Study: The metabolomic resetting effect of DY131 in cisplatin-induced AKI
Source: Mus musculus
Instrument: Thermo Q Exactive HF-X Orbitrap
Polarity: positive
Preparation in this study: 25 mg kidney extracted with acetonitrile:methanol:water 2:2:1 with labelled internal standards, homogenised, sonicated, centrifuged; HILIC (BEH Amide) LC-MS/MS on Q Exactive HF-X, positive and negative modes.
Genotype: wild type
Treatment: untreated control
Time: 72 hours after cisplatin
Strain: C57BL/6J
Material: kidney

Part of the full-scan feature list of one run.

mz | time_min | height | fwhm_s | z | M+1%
378.8 | 5.61 | 1.7e5 | 5 | - | -
814.7 | 5.61 | 1.4e5 | 4 | - | -
414.8 | 5.61 | 1.4e5 | 7 | - | -
584.8 | 5.62 | 3.4e5 | 5 | - | -
1020.7 | 5.62 | 3.2e5 | 4 | - | -
826.8 | 5.62 | 2.3e5 | 4 | - | -
586.8 | 5.62 | 1.9e5 | 6 | - | -
964.7 | 5.62 | 1.4e5 | 5 | - | -
388.9 | 5.62 | 1.4e5 | 5 | - | -
768.7 | 5.62 | 1.4e5 | 5 | - | -
220.9 | 5.62 | 1.2e5 | 5 | - | -
194.9 | 5.62 | 9.3e4 | 5 | - | -
316.9 | 5.64 | 3.3e5 | 8 | - | -
112.9 | 5.64 | 2.7e5 | 7 | - | -
136.5 | 5.64 | 2.6e5 | 5 | - | -
167.0 | 5.64 | 2.5e5 | 5 | - | -
274.9 | 5.64 | 2.0e5 | 7 | - | -
318.9 | 5.64 | 2.0e5 | 6 | - | -
804.7 | 5.64 | 1.6e5 | 6 | - | -
488.8 | 5.64 | 1.4e5 | 6 | - | -
806.7 | 5.64 | 1.4e5 | 5 | - | -
233.9 | 5.64 | 1.4e5 | 6 | - | -
394.9 | 5.64 | 7.4e4 | 8 | - | -
114.9 | 5.64 | 7.0e4 | 10 | - | -
166.0 | 5.64 | 6.0e4 | 8 | - | -
392.9 | 5.65 | 3.3e5 | 8 | - | -
218.9 | 5.65 | 3.1e5 | 9 | - | -
330.8 | 5.65 | 2.3e5 | 8 | - | -
428.8 | 5.65 | 1.8e5 | 7 | - | -
608.7 | 5.65 | 1.4e5 | 6 | - | -
412.8 | 5.67 | 1.6e5 | 8 | - | -
322.0 | 5.67 | 1.4e5 | 3 | - | -
160.9 | 5.68 | 3.2e5 | 8 | - | -
314.8 | 5.68 | 2.5e5 | 5 | - | -
167.1 | 5.68 | 1.4e5 | 7 | - | -
119.1 | 5.68 | 1.0e5 | 10 | - | -
121.0 | 5.68 | 9.1e4 | 7 | - | -
350.9 | 5.68 | 4.4e4 | 4 | - | -
133.1 | 5.70 | 1.6e5 | 4 | - | -
209.0 | 5.70 | 1.5e5 | 4 | - | -
296.9 | 5.70 | 2.1e4 | 4 | - | -
169.1 | 5.72 | 1.1e5 | 3 | - | -
191.1 | 5.72 | 1.0e5 | 3 | - | -
298.8 | 5.72 | 2.9e4 | 9 | - | -
323.1 | 5.72 | 2.5e4 | 11 | - | -
196.9 | 5.72 | 1.7e4 | 8 | - | -
211.1 | 5.73 | 1.2e5 | 13 | - | -
215.1 | 5.73 | 1.1e5 | 8 | - | -
285.2 | 5.73 | 9.4e4 | 4 | - | -
309.1 | 5.73 | 7.6e4 | 3 | - | -
244.2 | 5.73 | 5.6e4 | 7 | - | -
214.1 | 5.73 | 4.3e4 | 19 | - | -
277.1 | 5.73 | 2.8e4 | 4 | - | -
79.0 | 5.73 | 2.5e4 | 6 | - | -
193.0 | 5.73 | 1.4e4 | 11 | - | -
280.1 | 5.73 | 1.1e4 | 7 | - | -
222.1 | 5.75 | 3.6e5 | 31 | - | -
208.2 | 5.75 | 1.8e5 | 12 | - | -
218.1 | 5.75 | 1.8e5 | 4 | - | -
199.0 | 5.75 | 5.4e4 | 28 | - | -
176.1 | 5.75 | 3.7e4 | 4 | - | -
236.1 | 5.75 | 3.7e4 | 7 | - | -
265.1 | 5.75 | 1.5e4 | 7 | - | -
165.1 | 5.76 | 3.5e5 | 31 | - | -
289.2 | 5.76 | 1.7e5 | 4 | - | -
197.1 | 5.76 | 1.0e5 | 3 | - | -
89.1 | 5.78 | 6.5e4 | 29 | - | -
304.1 | 5.78 | 1.0e4 | 4 | - | -
283.1 | 5.79 | 2.7e5 | 4 | - | -
229.2 | 5.79 | 2.0e5 | 7 | - | -
317.1 | 5.79 | 4.1e4 | 4 | - | -
243.1 | 5.79 | 1.6e4 | 10 | - | -
72.1 | 5.79 | 9.9e3 | 9 | - | -
197.1 | 5.81 | 2.6e5 | 5 | - | -
131.1 | 5.81 | 1.9e5 | 5 | - | -
225.2 | 5.81 | 7.3e4 | 9 | - | -
186.1 | 5.81 | 6.9e4 | 4 | - | -
210.1 | 5.81 | 1.2e4 | 22 | - | -
135.1 | 5.81 | 9.0e3 | 5 | - | -
217.1 | 5.83 | 1.3e5 | 4 | - | -
268.1 | 5.83 | 1.3e5 | 5 | - | -
177.1 | 5.83 | 8.6e4 | 4 | - | -
234.1 | 5.83 | 6.7e4 | 7 | - | -
166.1 | 5.84 | 1.1e5 | 6 | - | -
196.1 | 5.84 | 3.5e4 | 6 | - | -
310.1 | 5.84 | 1.9e4 | 24 | - | -
84.1 | 5.86 | 3.2e5 | 4 | - | -
269.1 | 5.86 | 4.6e4 | 5 | - | -
179.1 | 5.86 | 2.2e4 | 20 | - | -
266.1 | 5.86 | 1.2e4 | 9 | - | -
169.3 | 5.87 | 2.4e5 | 4 | - | -
159.2 | 5.87 | 1.6e5 | 3 | - | -
257.1 | 5.87 | 8.9e4 | 6 | - | -
195.1 | 5.87 | 3.8e4 | 10 | - | -
241.0 | 5.87 | 3.3e4 | 26 | - | -
146.1 | 5.89 | 1.7e5 | 8 | - | -
206.1 | 5.89 | 1.0e5 | 28 | - | -
236.1 | 5.89 | 3.1e4 | 10 | - | -
297.1 | 5.89 | 2.9e4 | 5 | - | -
107.1 | 5.89 | 2.0e4 | 10 | - | -
117.1 | 5.90 | 3.2e5 | 4 | - | -
200.1 | 5.90 | 2.0e5 | 5 | - | -
100.1 | 5.90 | 1.7e5 | 27 | - | -
228.1 | 5.90 | 1.6e5 | 5 | - | -
267.1 | 5.90 | 5.9e4 | 7 | - | -
139.1 | 5.90 | 3.8e4 | 25 | - | -
225.2 | 5.90 | 3.4e4 | 4 | - | -
430.1 | 5.90 | 2.8e4 | 6 | - | -
256.2 | 5.92 | 8.2e4 | 11 | - | -
307.0 | 5.92 | 5.5e4 | 6 | 1 | 28
241.2 | 5.92 | 5.0e4 | 15 | - | -
97.1 | 5.94 | 3.0e5 | 10 | - | -
186.1 | 5.94 | 2.4e5 | 6 | - | -
207.1 | 5.94 | 9.8e4 | 5 | - | -
226.2 | 5.94 | 8.1e4 | 21 | - | -
168.1 | 5.94 | 7.8e4 | 9 | - | -
274.2 | 5.94 | 4.7e4 | 9 | - | -
347.0 | 5.94 | 2.0e4 | 6 | - | -
327.2 | 5.94 | 1.8e4 | 9 | - | -
275.1 | 5.94 | 1.7e4 | 7 | - | -
160.1 | 5.95 | 3.4e5 | 12 | - | -
124.1 | 5.95 | 8.8e4 | 15 | - | -
237.2 | 5.95 | 5.7e4 | 15 | - | -
288.2 | 5.95 | 4.7e4 | 21 | - | -
181.2 | 5.95 | 2.6e4 | 9 | - | -
270.1 | 5.95 | 2.0e4 | 22 | - | -
292.1 | 5.95 | 2.0e4 | 12 | - | -
228.2 | 5.95 | 1.9e4 | 18 | - | -
88.1 | 5.97 | 8.7e4 | 11 | - | -
213.1 | 5.97 | 5.0e4 | 15 | - | -
75.1 | 5.97 | 1.3e4 | 9 | - | -
271.1 | 5.97 | 1.3e4 | 10 | - | -
87.1 | 5.98 | 2.7e5 | 21 | - | -
101.1 | 5.98 | 1.6e5 | 27 | - | -
256.2 | 5.98 | 6.8e4 | 24 | - | -
225.2 | 5.98 | 3.8e4 | 6 | - | -
159.1 | 5.98 | 3.7e4 | 23 | - | -
304.1 | 5.98 | 3.4e4 | 8 | - | -
141.1 | 6.00 | 2.3e5 | 27 | - | -
242.1 | 6.00 | 1.7e5 | 7 | - | -
164.1 | 6.00 | 7.4e4 | 21 | - | -
209.2 | 6.00 | 4.0e4 | 18 | - | -
201.1 | 6.00 | 3.2e4 | 6 | - | -
219.1 | 6.00 | 3.1e4 | 6 | - | -
200.1 | 6.02 | 1.1e5 | 3 | - | -
79.0 | 6.02 | 1.8e4 | 6 | - | -
238.2 | 6.02 | 1.6e4 | 22 | - | -
192.1 | 6.03 | 2.0e5 | 4 | 1 | 7
182.0 | 6.03 | 1.3e5 | 24 | - | -
74.1 | 6.03 | 2.5e4 | 27 | - | -
190.1 | 6.05 | 6.5e4 | 6 | - | -
730.2 | 6.05 | 3.8e4 | 5 | - | -
103.1 | 6.06 | 3.6e5 | 6 | - | -
92.0 | 6.06 | 2.0e5 | 4 | - | -
223.0 | 6.06 | 1.3e5 | 6 | - | -
157.1 | 6.06 | 1.2e5 | 25 | - | -
230.1 | 6.06 | 1.1e5 | 5 | - | -
337.1 | 6.06 | 6.8e4 | 5 | - | -
98.1 | 6.06 | 6.8e4 | 27 | - | -
273.1 | 6.06 | 5.8e4 | 8 | - | -
256.3 | 6.06 | 5.1e4 | 9 | - | -
236.1 | 6.06 | 4.8e4 | 7 | - | -
312.1 | 6.06 | 4.2e4 | 5 | - | -
281.1 | 6.06 | 2.7e4 | 24 | - | -
296.1 | 6.06 | 1.8e4 | 12 | - | -
208.2 | 6.08 | 2.1e5 | 16 | - | -
316.2 | 6.08 | 1.6e5 | 4 | - | -
113.1 | 6.08 | 6.4e4 | 26 | - | -
446.1 | 6.08 | 3.7e4 | 5 | - | -
254.1 | 6.08 | 3.5e4 | 4 | - | -
221.1 | 6.08 | 1.7e4 | 10 | - | -
260.1 | 6.10 | 1.7e5 | 4 | - | -
297.1 | 6.10 | 1.6e5 | 5 | 1 | 17
215.1 | 6.10 | 1.1e5 | 6 | - | -
207.1 | 6.10 | 1.0e5 | 4 | - | -
346.2 | 6.10 | 6.4e4 | 4 | - | -
243.1 | 6.10 | 6.0e4 | 5 | - | -
300.1 | 6.10 | 4.2e4 | 4 | - | -
159.1 | 6.10 | 3.7e4 | 5 | - | -
214.1 | 6.10 | 3.7e4 | 9 | - | -
259.1 | 6.10 | 3.1e4 | 9 | - | -
99.1 | 6.11 | 2.7e5 | 28 | - | -
161.1 | 6.11 | 2.6e5 | 4 | - | -
131.0 | 6.11 | 2.2e5 | 9 | - | -
469.1 | 6.11 | 1.9e5 | 4 | - | -
262.1 | 6.11 | 1.2e5 | 6 | - | -
142.1 | 6.11 | 1.1e5 | 6 | - | -
205.1 | 6.11 | 1.0e5 | 11 | - | -
226.2 | 6.11 | 9.9e4 | 6 | - | -
234.1 | 6.11 | 9.6e4 | 16 | - | -
288.3 | 6.11 | 7.7e4 | 4 | - | -
359.1 | 6.11 | 4.7e4 | 6 | - | -
91.1 | 6.13 | 3.5e5 | 5 | - | -
86.1 | 6.13 | 2.4e5 | 4 | - | -
301.1 | 6.13 | 1.1e5 | 6 | - | -
203.0 | 6.19 | 1.9e5 | 8 | - | -
108.0 | 6.19 | 8.5e4 | 6 | - | -
438.9 | 6.20 | 3.5e5 | 4 | - | -
520.9 | 6.20 | 2.7e5 | 4 | - | -
586.9 | 6.20 | 2.4e5 | 4 | - | -
602.9 | 6.20 | 2.3e5 | 4 | - | -
295.0 | 6.20 | 2.0e5 | 5 | - | -
125.0 | 6.22 | 3.4e5 | 4 | - | -
422.9 | 6.22 | 2.4e5 | 4 | - | -
380.9 | 6.22 | 2.2e5 | 4 | - | -
552.8 | 6.22 | 1.0e5 | 4 | - | -
246.0 | 6.23 | 1.2e5 | 4 | - | -
202.0 | 6.25 | 1.9e5 | 5 | - | -
74.1 | 6.26 | 8.7e4 | 12 | - | -
230.1 | 6.30 | 2.5e5 | 4 | - | -
165.0 | 6.30 | 2.2e5 | 14 | - | -
159.1 | 6.30 | 6.5e4 | 14 | - | -
190.1 | 6.31 | 3.4e5 | 5 | - | -
245.1 | 6.31 | 3.0e5 | 7 | - | -
108.1 | 6.31 | 8.8e4 | 9 | - | -
267.1 | 6.31 | 3.2e4 | 6 | - | -
125.1 | 6.33 | 2.4e5 | 6 | - | -
86.1 | 6.33 | 2.2e5 | 6 | - | -
288.1 | 6.33 | 1.7e5 | 5 | - | -
234.1 | 6.33 | 9.8e4 | 5 | - | -
322.1 | 6.33 | 6.8e4 | 11 | - | -
85.1 | 6.33 | 5.6e4 | 6 | - | -
160.1 | 6.33 | 5.1e4 | 5 | - | -
225.2 | 6.33 | 4.4e4 | 5 | - | -
187.1 | 6.33 | 4.1e4 | 11 | - | -
181.2 | 6.33 | 3.3e4 | 14 | - | -
169.1 | 6.34 | 2.8e5 | 12 | - | -
121.1 | 6.34 | 9.1e4 | 6 | - | -
127.1 | 6.34 | 6.5e4 | 7 | - | -
237.2 | 6.34 | 6.5e4 | 7 | - | -
143.1 | 6.34 | 4.8e4 | 7 | - | -
310.0 | 6.34 | 3.4e4 | 7 | - | -
325.1 | 6.34 | 3.0e4 | 7 | - | -
126.1 | 6.36 | 1.3e5 | 31 | - | -
362.2 | 6.36 | 9.7e4 | 5 | - | -
201.1 | 6.36 | 7.2e4 | 5 | - | -
256.3 | 6.36 | 4.7e4 | 4 | - | -
134.1 | 6.37 | 7.7e4 | 8 | - | -
288.3 | 6.37 | 5.0e4 | 8 | - | -
250.1 | 6.37 | 3.2e4 | 4 | - | -
197.1 | 6.39 | 2.5e5 | 8 | - | -
241.2 | 6.39 | 5.7e4 | 7 | - | -
199.1 | 6.40 | 2.1e5 | 7 | 1 | 17
156.1 | 6.40 | 1.5e5 | 9 | - | -
278.1 | 6.40 | 1.2e5 | 6 | - | -
243.1 | 6.40 | 1.1e5 | 6 | - | -
359.1 | 6.40 | 1.1e5 | 9 | - | -
234.1 | 6.40 | 8.4e4 | 7 | - | -
139.1 | 6.40 | 8.3e4 | 7 | - | -
213.1 | 6.40 | 8.0e4 | 8 | - | -
214.0 | 6.40 | 7.6e4 | 14 | - | -
180.1 | 6.40 | 4.0e4 | 7 | - | -
183.1 | 6.40 | 3.8e4 | 13 | - | -
82.0 | 6.40 | 1.7e4 | 11 | - | -
76.0 | 6.42 | 3.6e5 | 6 | - | -
508.3 | 6.42 | 1.8e5 | 4 | - | -
112.1 | 6.42 | 1.3e5 | 28 | - | -
97.1 | 6.42 | 1.3e5 | 23 | - | -
302.1 | 6.42 | 1.1e5 | 4 | - | -
223.0 | 6.42 | 5.5e4 | 7 | - | -
239.1 | 6.42 | 4.3e4 | 8 | - | -
310.2 | 6.42 | 3.9e4 | 16 | - | -
236.0 | 6.42 | 3.9e4 | 10 | - | -
294.0 | 6.42 | 3.5e4 | 6 | - | -
211.1 | 6.42 | 1.6e4 | 9 | - | -
289.2 | 6.43 | 1.3e5 | 4 | - | -
182.1 | 6.43 | 1.3e5 | 10 | - | -
168.1 | 6.43 | 1.0e5 | 6 | - | -
365.1 | 6.43 | 8.8e4 | 5 | - | -
225.2 | 6.43 | 4.6e4 | 7 | - | -
178.1 | 6.43 | 3.5e4 | 14 | - | -
402.1 | 6.43 | 2.9e4 | 10 | - | -
179.1 | 6.43 | 2.7e4 | 14 | - | -
273.2 | 6.43 | 2.3e4 | 10 | - | -
536.2 | 6.43 | 2.0e4 | 9 | - | -
246.1 | 6.45 | 2.6e5 | 8 | - | -
89.1 | 6.45 | 6.2e4 | 30 | - | -
297.1 | 6.45 | 4.3e4 | 4 | - | -
72.0 | 6.45 | 3.3e4 | 5 | - | -
201.1 | 6.45 | 2.8e4 | 6 | - | -
150.0 | 6.47 | 1.0e5 | 7 | - | -
288.1 | 6.47 | 9.8e4 | 6 | - | -
226.2 | 6.47 | 7.7e4 | 14 | - | -
237.2 | 6.47 | 6.8e4 | 12 | - | -
279.1 | 6.48 | 1.7e5 | 5 | - | -
220.1 | 6.48 | 1.3e5 | 4 | 1 | 12
234.1 | 6.48 | 1.0e5 | 49 | - | -
194.2 | 6.48 | 7.0e4 | 26 | - | -
139.1 | 6.48 | 3.8e4 | 5 | - | -
178.1 | 6.48 | 2.2e4 | 4 | - | -
323.1 | 6.48 | 1.5e4 | 9 | - | -
406.1 | 6.50 | 3.7e5 | 4 | 1 | 12
124.1 | 6.50 | 3.3e5 | 9 | - | -
188.0 | 6.50 | 1.7e5 | 8 | - | -
422.1 | 6.50 | 1.4e5 | 5 | - | -
257.1 | 6.50 | 5.5e4 | 8 | - | -
215.1 | 6.50 | 4.9e4 | 6 | - | -
250.1 | 6.50 | 4.3e4 | 15 | - | -
206.1 | 6.51 | 1.1e5 | 22 | - | -
157.1 | 6.51 | 1.0e5 | 16 | - | -
252.2 | 6.51 | 3.5e4 | 6 | - | -
260.1 | 6.53 | 9.6e4 | 8 | - | -
282.1 | 6.53 | 3.6e4 | 7 | - | -
359.2 | 6.55 | 3.2e5 | 4 | - | -
141.1 | 6.55 | 1.8e5 | 21 | - | -
302.2 | 6.55 | 9.9e4 | 4 | - | -
281.1 | 6.55 | 2.4e4 | 4 | - | -
276.2 | 6.56 | 2.2e5 | 4 | - | -
213.1 | 6.56 | 8.7e4 | 13 | - | -
80.0 | 6.56 | 5.4e4 | 20 | - | -
316.2 | 6.58 | 2.8e5 | 5 | - | -
231.2 | 6.58 | 2.7e5 | 5 | - | -
258.1 | 6.58 | 2.3e5 | 4 | - | -
273.1 | 6.58 | 8.5e4 | 6 | - | -
337.1 | 6.58 | 4.4e4 | 6 | - | -
419.3 | 6.58 | 2.9e4 | 10 | - | -
236.1 | 6.59 | 3.2e5 | 5 | - | -
214.1 | 6.59 | 2.6e5 | 10 | - | -
203.1 | 6.59 | 2.6e5 | 5 | - | -
145.1 | 6.59 | 2.0e5 | 4 | - | -
141.1 | 6.59 | 1.9e5 | 9 | - | -
359.1 | 6.59 | 1.7e5 | 6 | - | -
151.0 | 6.59 | 1.7e5 | 6 | - | -
207.0 | 6.59 | 1.3e5 | 6 | - | -
152.1 | 6.59 | 9.8e4 | 17 | - | -
315.1 | 6.59 | 8.2e4 | 4 | - | -
527.1 | 6.59 | 7.2e4 | 4 | - | -
331.1 | 6.59 | 6.6e4 | 6 | - | -
219.1 | 6.59 | 4.4e4 | 4 | - | -
220.1 | 6.61 | 3.3e5 | 5 | 1 | 24
146.6 | 6.61 | 8.9e4 | 6 | - | -
113.1 | 6.61 | 8.0e4 | 28 | - | -
209.2 | 6.61 | 4.4e4 | 25 | - | -
238.1 | 6.61 | 2.5e4 | 21 | - | -
199.0 | 6.62 | 2.8e5 | 4 | - | -
243.1 | 6.62 | 1.5e5 | 7 | - | -
256.3 | 6.62 | 6.1e4 | 17 | - | -
430.2 | 6.62 | 5.3e4 | 10 | - | -
446.1 | 6.64 | 4.0e4 | 13 | - | -
205.1 | 6.65 | 3.7e5 | 6 | - | -
200.1 | 6.65 | 3.3e5 | 7 | 1 | 10
262.1 | 6.65 | 2.5e5 | 7 | - | -
227.1 | 6.65 | 2.4e5 | 6 | - | -
247.1 | 6.65 | 2.3e5 | 7 | - | -
270.1 | 6.65 | 9.3e4 | 10 | - | -
307.0 | 6.65 | 5.6e4 | 16 | - | -
310.2 | 6.65 | 3.4e4 | 4 | - | -
402.1 | 6.65 | 3.4e4 | 4 | - | -
341.1 | 6.67 | 3.0e5 | 7 | 1 | 15
187.1 | 6.67 | 2.0e5 | 7 | - | -
137.1 | 6.67 | 1.4e5 | 8 | - | -
375.1 | 6.67 | 6.6e4 | 10 | - | -
155.1 | 6.67 | 5.6e4 | 26 | - | -
363.1 | 6.67 | 5.6e4 | 5 | - | -
138.1 | 6.67 | 3.3e4 | 5 | - | -
386.1 | 6.67 | 2.6e4 | 8 | - | -
218.1 | 6.68 | 2.5e5 | 5 | - | -
175.1 | 6.68 | 1.7e5 | 4 | - | -
302.2 | 6.68 | 1.4e5 | 4 | - | -
225.2 | 6.68 | 1.0e5 | 7 | - | -
318.2 | 6.68 | 4.8e4 | 4 | - | -
74.1 | 6.68 | 3.8e4 | 6 | - | -
142.1 | 6.68 | 3.8e4 | 8 | - | -
252.1 | 6.70 | 3.3e5 | 3 | - | -
382.1 | 6.70 | 2.9e5 | 4 | - | -
289.1 | 6.70 | 1.7e5 | 4 | - | -
115.1 | 6.70 | 1.7e5 | 7 | - | -
153.1 | 6.70 | 9.3e4 | 10 | - | -
288.3 | 6.70 | 7.1e4 | 5 | - | -
109.1 | 6.70 | 6.8e4 | 28 | - | -
98.1 | 6.70 | 6.6e4 | 30 | - | -
164.1 | 6.70 | 5.5e4 | 6 | - | -
181.2 | 6.70 | 3.6e4 | 4 | - | -
189.1 | 6.70 | 3.3e4 | 12 | - | -
127.1 | 6.72 | 2.7e5 | 4 | - | -
186.1 | 6.72 | 1.4e5 | 3 | - | -
100.1 | 6.72 | 1.3e5 | 31 | - | -
94.1 | 6.72 | 4.1e4 | 6 | - | -
86.1 | 6.78 | 3.1e5 | 5 | - | -
140.0 | 6.78 | 2.6e5 | 6 | - | -
240.1 | 6.78 | 1.7e5 | 5 | - | -
404.1 | 6.81 | 1.5e5 | 4 | - | -
225.2 | 6.81 | 1.4e5 | 3 | - | -
217.2 | 6.82 | 3.1e5 | 4 | - | -
208.2 | 6.82 | 2.7e5 | 37 | - | -
269.1 | 6.84 | 2.0e5 | 5 | - | -
155.0 | 6.84 | 1.6e5 | 5 | - | -
129.1 | 6.84 | 1.4e5 | 8 | - | -
127.1 | 6.84 | 1.3e5 | 5 | - | -
228.1 | 6.84 | 9.5e4 | 3 | - | -
219.0 | 6.85 | 2.6e5 | 3 | - | -
173.1 | 6.85 | 2.5e5 | 5 | - | -
88.0 | 6.85 | 1.9e5 | 6 | - | -
168.1 | 6.85 | 1.9e5 | 5 | - | -
365.1 | 6.85 | 1.8e5 | 3 | - | -
200.1 | 6.85 | 1.8e5 | 8 | - | -
270.2 | 6.85 | 7.4e4 | 5 | - | -
175.1 | 6.87 | 3.3e5 | 5 | - | -
235.1 | 6.87 | 3.1e5 | 7 | - | -
213.1 | 6.87 | 1.7e5 | 10 | - | -
